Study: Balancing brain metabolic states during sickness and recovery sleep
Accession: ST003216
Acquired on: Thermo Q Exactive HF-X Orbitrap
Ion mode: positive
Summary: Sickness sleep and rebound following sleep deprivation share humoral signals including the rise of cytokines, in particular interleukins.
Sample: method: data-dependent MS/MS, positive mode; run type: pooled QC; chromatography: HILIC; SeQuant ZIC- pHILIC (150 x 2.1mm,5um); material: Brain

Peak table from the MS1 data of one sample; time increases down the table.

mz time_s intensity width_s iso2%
884.6210 511 3.9e5 5 -
126.0243 512 6.8e6 7 -
126.0329 512 6.6e6 5 -
126.0097 512 5.1e6 5 -
628.0751 512 1.7e6 10 -
768.1203 512 1.4e6 7 -
643.1056 512 5.8e5 8 -
377.0540 512 5.0e5 3 -
71.0718 512 4.5e5 8 -
249.1846 512 4.2e5 14 -
127.0212 513 7.3e6 10 -
126.0108 513 7.1e6 3 -
128.0260 513 5.7e6 10 -
126.0189 513 5.3e6 5 -
751.0938 513 2.5e6 13 -
393.0770 513 2.2e6 8 -
876.1085 513 2.1e6 13 -
86.0963 513 1.5e6 7 -
127.0280 513 1.3e6 9 -
126.0137 513 1.3e6 10 -
753.0905 513 6.2e5 9 -
878.1058 513 6.0e5 8 -
938.6151 513 5.3e5 6 -
768.6221 513 5.0e5 6 -
108.0113 513 4.4e6 10 -
518.0919 513 2.1e6 6 -
233.1132 513 1.8e6 9 -
125.6106 513 1.4e6 9 -
697.0999 513 1.0e6 11 -
626.5798 513 9.4e5 9 -
634.5930 513 8.5e5 7 -
80.9636 513 5.7e5 4 -
445.1620 513 5.6e5 7 -
166.0623 513 5.5e5 8 -
626.0796 514 7.2e6 13 -
376.0507 514 6.9e6 9 -
361.0869 514 4.4e6 10 -
446.1587 514 1.7e6 10 -
469.1972 514 1.2e6 7 -
259.3192 515 6.9e6 6 -
256.9087 515 6.4e6 6 -
126.4341 515 2.0e6 6 -
125.6117 515 1.9e6 4 -
252.0360 515 1.1e6 9 -
71.0725 515 6.1e5 7 -
261.6044 515 3.3e6 6 -
105.1103 515 3.1e6 9 -
127.0190 515 2.9e6 9 -
283.1095 515 2.8e6 9 -
174.0872 515 1.6e6 10 -
769.1184 515 1.3e6 7 -
469.0699 515 1.0e6 7 -
378.0465 515 8.4e5 8 -
259.3233 516 4.6e6 6 -
256.9047 516 4.5e6 7 -
336.0869 516 4.1e6 12 -
627.0801 516 1.5e6 13 -
240.0994 516 1.4e6 9 -
515.2121 517 4.0e6 7 -
98.9841 517 3.4e6 9 -
285.1093 517 1.0e6 9 -
280.0920 517 8.4e5 10 -
259.1068 518 6.8e6 3 -
445.1193 519 1.3e6 13 -
752.0939 519 8.3e5 14 -
389.1788 520 6.2e6 7 -
72.0551 520 1.7e6 3 -
186.1058 520 9.6e5 11 -
215.0694 521 3.2e6 5 -
94.0620 521 1.6e6 11 -
426.0470 521 8.5e5 3 -
230.0955 522 6.5e6 7 -
239.1746 522 9.1e5 7 -
87.0787 524 2.5e6 8 -
135.0843 524 1.8e6 14 -
65.7853 525 1.8e6 8 -
304.2869 525 8.7e5 10 -
87.0787 526 3.1e6 3 -
479.1390 527 6.3e6 6 -
264.1430 527 4.0e6 6 -
115.0501 527 3.6e6 11 -
72.0551 527 1.8e6 10 -
239.1714 527 1.2e6 8 -
65.7858 527 1.4e6 9 -
87.0160 528 1.9e6 12 -
72.0553 528 1.9e6 7 -
87.0168 528 1.8e6 11 -
349.0667 529 3.0e6 11 -
695.1325 529 4.7e6 9 -
130.1589 529 1.4e6 24 -
343.1641 530 3.9e6 16 -
370.0517 530 1.5e6 8 -
426.0468 531 1.6e6 5 -
111.0915 531 1.5e6 5 -
325.1532 531 1.0e6 6 -
247.1662 531 9.8e5 10 -
261.1442 531 3.4e6 7 -
112.9997 531 1.6e6 10 -
255.1448 532 2.0e6 9 -
83.0603 533 4.5e6 6 -
655.1532 533 9.2e5 5 -
111.1167 533 4.5e5 6 -
110.0269 533 2.4e6 6 -
519.1783 533 1.0e6 9 -
259.1132 533 8.6e5 4 -
144.9821 534 2.3e6 26 -
100.0215 534 1.2e6 6 -
349.1171 534 6.4e5 9 -
147.0615 535 4.8e6 4 -
189.1232 535 2.5e6 6 -
291.0640 535 2.2e6 9 -
120.0654 535 1.8e6 8 -
125.0708 535 1.7e6 14 -
428.0360 535 1.6e6 9 -
122.0810 535 1.0e6 7 -
323.1014 535 8.5e5 9 -
340.0802 535 5.0e5 4 -
76.0208 535 3.8e5 6 -
179.0483 535 6.6e6 9 -
615.1739 535 5.5e6 9 -
77.0212 535 4.0e6 9 -
306.0749 535 3.5e6 11 -
309.0884 535 3.3e6 9 -
77.0219 535 3.1e6 9 -
162.0218 535 1.9e6 9 -
177.0327 535 1.7e6 9 -
290.0799 535 1.1e6 11 -
73.7891 535 1.0e6 8 -
289.0484 535 7.6e5 9 -
366.0055 535 5.2e5 4 -
166.0273 535 5.1e5 5 -
77.2727 535 4.6e5 4 -
233.0587 536 4.4e6 9 -
130.0378 536 3.9e6 4 -
364.0101 536 1.3e6 7 -
245.0588 536 1.1e6 11 -
356.0752 536 8.8e5 8 -
115.0946 536 7.8e5 24 -
77.2721 536 5.0e5 6 -
542.0675 537 4.7e6 8 -
130.0605 537 3.8e6 3 -
308.0797 537 2.7e6 6 -
308.1023 537 2.2e6 4 -
524.0570 537 1.7e6 9 -
322.0699 537 1.1e6 11 -
210.1334 537 1.0e6 30 -
73.7897 537 5.5e5 7 -
83.1391 537 5.0e5 5 -
76.0212 537 4.1e5 6 -
147.0648 538 2.8e6 5 -
308.1358 538 1.7e6 6 -
118.0790 538 1.7e6 19 -
147.5960 538 5.3e6 4 -
146.5593 538 5.1e6 4 -
147.5978 538 4.4e6 5 -
147.0703 538 4.3e6 5 -
146.5575 538 4.3e6 4 -
147.0663 538 3.7e6 9 -
147.0843 538 3.3e6 4 -
130.4817 538 2.2e6 3 -
147.0435 538 2.1e6 8 -
129.6199 538 2.1e6 5 -
130.0443 538 2.0e6 4 -
129.6187 538 1.9e6 4 -
130.4829 538 1.9e6 6 -
130.0410 538 1.8e6 3 -
173.0807 538 1.4e6 23 -
142.0320 538 1.4e6 8 -
157.0800 538 8.8e5 11 -
166.0974 538 6.1e5 4 -
306.5203 538 6.0e5 5 -
107.0603 538 5.4e5 10 -
130.0455 539 3.4e6 5 -
147.0678 539 2.6e6 8 -
147.0868 539 2.5e6 7 -
147.1086 539 2.3e6 9 -
112.0392 539 9.3e5 10 -
130.0534 540 3.6e6 9 -
147.0850 540 3.6e6 9 -
330.0724 540 3.5e6 15 -
130.0767 540 1.0e6 9 -
537.1643 540 4.6e5 6 -
293.1449 541 7.3e6 8 -
358.1636 541 1.3e6 11 -
75.0310 541 4.8e5 8 -
454.1592 541 1.2e6 9 -
102.0742 541 1.0e6 9 -
145.0608 541 5.8e5 7 -
150.0837 542 1.0e6 6 -
74.0963 542 4.4e5 6 -
148.0464 543 2.3e6 4 -
169.0582 543 2.1e6 6 -
349.0647 543 1.6e6 5 -
346.0464 543 1.0e6 11 -
147.0688 544 2.5e6 9 -
148.0540 544 1.4e6 7 -
148.0512 544 1.3e6 9 -
425.0434 544 1.3e6 7 -
172.0602 544 1.2e6 5 -
350.0486 544 1.2e6 5 -
